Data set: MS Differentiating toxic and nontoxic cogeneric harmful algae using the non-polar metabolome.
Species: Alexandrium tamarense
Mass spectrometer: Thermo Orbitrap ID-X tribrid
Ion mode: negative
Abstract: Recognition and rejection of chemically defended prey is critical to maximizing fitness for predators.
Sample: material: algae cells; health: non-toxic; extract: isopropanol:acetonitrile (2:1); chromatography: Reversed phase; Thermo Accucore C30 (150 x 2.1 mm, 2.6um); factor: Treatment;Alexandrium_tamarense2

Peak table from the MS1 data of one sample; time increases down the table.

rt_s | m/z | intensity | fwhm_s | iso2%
220 | 869.558 | 1.8e5 | 11 | -
220 | 579.499 | 1.8e5 | 9 | -
220 | 593.515 | 1.6e5 | 9 | -
220 | 691.588 | 1.5e5 | 9 | -
220 | 815.532 | 1.5e5 | 7 | -
220 | 622.549 | 1.4e5 | 9 | -
220 | 669.429 | 1.3e5 | 3 | -
220 | 618.474 | 1.3e5 | 6 | -
220 | 535.474 | 1.3e5 | 11 | -
220 | 816.535 | 1.2e5 | 4 | -
220 | 719.620 | 1.2e5 | 10 | -
221 | 293.176 | 3.8e5 | 9 | -
221 | 1249.801 | 3.3e5 | 2 | 39
221 | 1337.918 | 3.2e5 | 3 | 39
221 | 521.459 | 3.1e5 | 9 | -
221 | 919.558 | 3.0e5 | 4 | -
221 | 861.546 | 3.0e5 | 4 | -
221 | 455.422 | 2.9e5 | 4 | -
221 | 691.458 | 2.1e5 | 3 | -
221 | 173.436 | 1.7e5 | 4 | -
221 | 467.423 | 1.7e5 | 3 | -
221 | 523.474 | 1.7e5 | 8 | -
221 | 605.551 | 1.6e5 | 8 | -
221 | 677.572 | 1.6e5 | 8 | -
221 | 725.500 | 1.5e5 | 4 | -
221 | 677.609 | 1.5e5 | 8 | -
221 | 745.517 | 1.4e5 | 8 | -
221 | 647.598 | 1.4e5 | 8 | -
221 | 721.599 | 1.3e5 | 10 | -
221 | 931.523 | 7.0e5 | 5 | 17
221 | 1093.302 | 4.2e5 | 3 | -
221 | 897.589 | 2.8e5 | 4 | -
221 | 607.530 | 2.1e5 | 10 | -
221 | 1051.583 | 1.3e5 | 3 | -
221 | 637.541 | 1.2e5 | 9 | -
221 | 465.432 | 1.2e5 | 10 | -
222 | 770.498 | 7.8e5 | 3 | -
222 | 913.498 | 7.7e5 | 3 | -
222 | 1361.919 | 7.2e5 | 3 | 42
222 | 411.221 | 5.3e5 | 4 | -
222 | 823.569 | 5.1e5 | 6 | -
222 | 758.498 | 4.3e5 | 4 | -
222 | 847.569 | 2.8e5 | 4 | -
222 | 817.514 | 2.3e5 | 5 | -
222 | 729.472 | 2.2e5 | 4 | -
222 | 969.756 | 1.7e5 | 3 | -
222 | 513.465 | 1.7e5 | 5 | -
222 | 580.539 | 1.6e5 | 8 | -
222 | 719.510 | 1.6e5 | 8 | -
222 | 663.593 | 1.4e5 | 11 | -
222 | 657.452 | 1.4e5 | 3 | -
222 | 1045.577 | 1.3e5 | 3 | -
222 | 845.542 | 7.0e5 | 4 | 18
222 | 686.477 | 4.8e5 | 5 | -
222 | 621.521 | 3.0e5 | 8 | -
222 | 159.975 | 2.6e5 | 7 | -
222 | 720.448 | 2.6e5 | 4 | -
222 | 679.588 | 2.0e5 | 10 | -
222 | 675.484 | 1.9e5 | 4 | -
222 | 707.619 | 1.6e5 | 9 | -
222 | 806.498 | 1.6e5 | 6 | -
222 | 522.462 | 1.4e5 | 5 | -
222 | 633.546 | 1.3e5 | 10 | -
222 | 437.023 | 1.3e5 | 14 | -
222 | 1390.914 | 1.2e5 | 2 | -
223 | 749.515 | 4.1e5 | 3 | -
223 | 525.465 | 3.2e5 | 4 | -
223 | 693.604 | 2.2e5 | 10 | -
223 | 311.296 | 2.0e5 | 4 | -
223 | 664.516 | 1.8e5 | 7 | -
223 | 649.614 | 1.4e5 | 9 | -
223 | 1161.636 | 1.3e5 | 4 | -
223 | 521.495 | 4.7e5 | 6 | -
223 | 299.099 | 4.5e5 | 11 | -
223 | 1239.652 | 4.1e5 | 4 | 33
223 | 695.526 | 3.8e5 | 4 | -
223 | 451.416 | 2.4e5 | 9 | -
223 | 968.684 | 2.3e5 | 5 | -
223 | 833.554 | 1.8e5 | 4 | -
223 | 695.631 | 1.7e5 | 6 | -
223 | 204.989 | 1.3e5 | 15 | -
224 | 621.546 | 3.5e5 | 9 | -
224 | 842.579 | 3.2e5 | 6 | -
224 | 481.427 | 3.0e5 | 9 | -
224 | 816.519 | 2.4e5 | 5 | -
224 | 1233.806 | 1.8e5 | 3 | -
224 | 1049.661 | 1.8e5 | 3 | -
224 | 373.010 | 1.6e5 | 8 | -
224 | 323.013 | 1.3e5 | 13 | -
224 | 790.503 | 1.2e5 | 4 | -
224 | 690.471 | 1.2e5 | 4 | -
225 | 715.500 | 3.0e5 | 4 | -
225 | 694.474 | 2.3e5 | 3 | -
225 | 815.453 | 1.6e5 | 3 | -
225 | 861.498 | 1.6e5 | 4 | -
225 | 509.459 | 1.5e5 | 8 | -
225 | 749.630 | 1.3e5 | 13 | -
225 | 455.014 | 1.3e5 | 17 | -
225 | 1009.611 | 1.3e5 | 4 | -
225 | 565.360 | 1.3e5 | 4 | -
225 | 902.637 | 1.3e5 | 9 | -
225 | 647.537 | 3.7e5 | 5 | -
225 | 507.443 | 3.4e5 | 5 | -
225 | 439.416 | 2.7e5 | 11 | -
225 | 789.516 | 2.6e5 | 4 | -
225 | 709.526 | 2.4e5 | 6 | -
225 | 649.577 | 2.2e5 | 9 | -
225 | 887.514 | 1.2e5 | 3 | -
226 | 688.516 | 7.4e5 | 4 | -
226 | 551.506 | 6.8e5 | 12 | -
226 | 748.498 | 3.6e5 | 3 | -
226 | 693.471 | 3.0e5 | 4 | -
226 | 769.435 | 2.0e5 | 2 | -
226 | 1139.620 | 1.8e5 | 3 | -
226 | 522.498 | 1.7e5 | 6 | -
226 | 906.632 | 1.6e5 | 3 | -
226 | 735.615 | 1.4e5 | 9 | -
226 | 649.516 | 1.2e5 | 3 | -
226 | 670.482 | 1.2e5 | 2 | -
226 | 698.468 | 6.3e5 | 3 | -
226 | 649.468 | 5.5e5 | 3 | -
226 | 1043.561 | 2.4e5 | 5 | -
226 | 634.505 | 2.2e5 | 4 | -
226 | 776.545 | 2.1e5 | 4 | -
226 | 859.667 | 2.0e5 | 4 | -
226 | 453.432 | 1.6e5 | 5 | -
226 | 875.562 | 1.5e5 | 2 | -
226 | 341.004 | 1.3e5 | 11 | -
226 | 933.539 | 1.3e5 | 6 | -
226 | 756.563 | 1.3e5 | 3 | -
226 | 495.443 | 1.3e5 | 10 | -
226 | 565.483 | 1.2e5 | 11 | -
227 | 831.331 | 4.6e5 | 3 | 18
227 | 877.336 | 2.4e5 | 3 | -
227 | 647.433 | 2.2e5 | 2 | -
227 | 880.599 | 2.1e5 | 9 | -
227 | 607.567 | 2.1e5 | 3 | -
227 | 765.516 | 1.8e5 | 4 | -
227 | 820.521 | 1.5e5 | 4 | -
227 | 916.534 | 1.3e5 | 2 | -
227 | 905.544 | 1.3e5 | 6 | -
227 | 707.510 | 1.3e5 | 2 | -
227 | 912.583 | 7.6e5 | 10 | 24
227 | 1759.189 | 1.4e5 | 2 | -
228 | 1455.056 | 3.5e5 | 2 | 61
228 | 1897.245 | 1.8e5 | 4 | 53
229 | 779.499 | 1.8e5 | 6 | -
229 | 837.653 | 1.3e5 | 5 | -
230 | 834.567 | 7.4e5 | 6 | 30
230 | 597.452 | 4.1e5 | 7 | 10
230 | 173.436 | 1.9e5 | 7 | -
230 | 716.487 | 2.0e5 | 6 | -
230 | 173.435 | 2.0e5 | 6 | -
231 | 720.490 | 7.9e5 | 2 | -
231 | 879.595 | 4.2e5 | 8 | -
231 | 784.574 | 2.3e5 | 7 | 36
231 | 802.561 | 2.0e5 | 9 | -
231 | 837.568 | 1.5e5 | 6 | -
231 | 784.555 | 1.4e5 | 4 | -
231 | 1544.161 | 2.2e5 | 4 | 62
231 | 1519.090 | 2.2e5 | 4 | 61
231 | 1713.184 | 1.3e5 | 5 | -
232 | 1607.172 | 6.0e5 | 7 | 58
232 | 784.563 | 1.7e5 | 7 | -
233 | 846.529 | 4.4e5 | 4 | 15
233 | 899.605 | 3.0e5 | 3 | -
233 | 727.516 | 2.9e5 | 3 | -
233 | 776.517 | 2.7e5 | 3 | -
233 | 730.503 | 2.0e5 | 3 | -
233 | 623.467 | 1.8e5 | 7 | -
233 | 591.416 | 1.3e5 | 3 | -
233 | 551.470 | 1.2e5 | 6 | -
234 | 649.468 | 5.4e5 | 4 | -
234 | 731.299 | 2.3e5 | 3 | -
234 | 997.519 | 1.9e5 | 3 | -
234 | 1544.089 | 1.7e5 | 3 | -
234 | 746.543 | 1.6e5 | 9 | -
234 | 999.498 | 1.5e5 | 4 | -
234 | 607.531 | 1.3e5 | 3 | -
234 | 972.627 | 3.8e5 | 4 | -
234 | 521.459 | 2.7e5 | 4 | -
234 | 695.445 | 2.5e5 | 3 | 31
234 | 551.506 | 2.4e5 | 4 | -
234 | 1092.567 | 1.9e5 | 4 | -
234 | 717.474 | 1.7e5 | 3 | -
234 | 619.375 | 1.5e5 | 3 | -
235 | 671.510 | 4.8e5 | 6 | 10
235 | 772.558 | 4.2e5 | 5 | -
235 | 635.562 | 3.4e5 | 8 | -
235 | 623.562 | 3.4e5 | 4 | -
235 | 669.450 | 3.3e5 | 9 | -
235 | 700.477 | 3.3e5 | 3 | -
235 | 481.427 | 2.8e5 | 5 | -
235 | 875.562 | 2.7e5 | 4 | -
235 | 649.577 | 2.2e5 | 18 | -
235 | 738.532 | 2.2e5 | 3 | -
235 | 621.546 | 1.8e5 | 9 | -
235 | 1393.943 | 1.8e5 | 2 | -
235 | 679.588 | 1.8e5 | 4 | -
235 | 439.416 | 1.8e5 | 4 | -
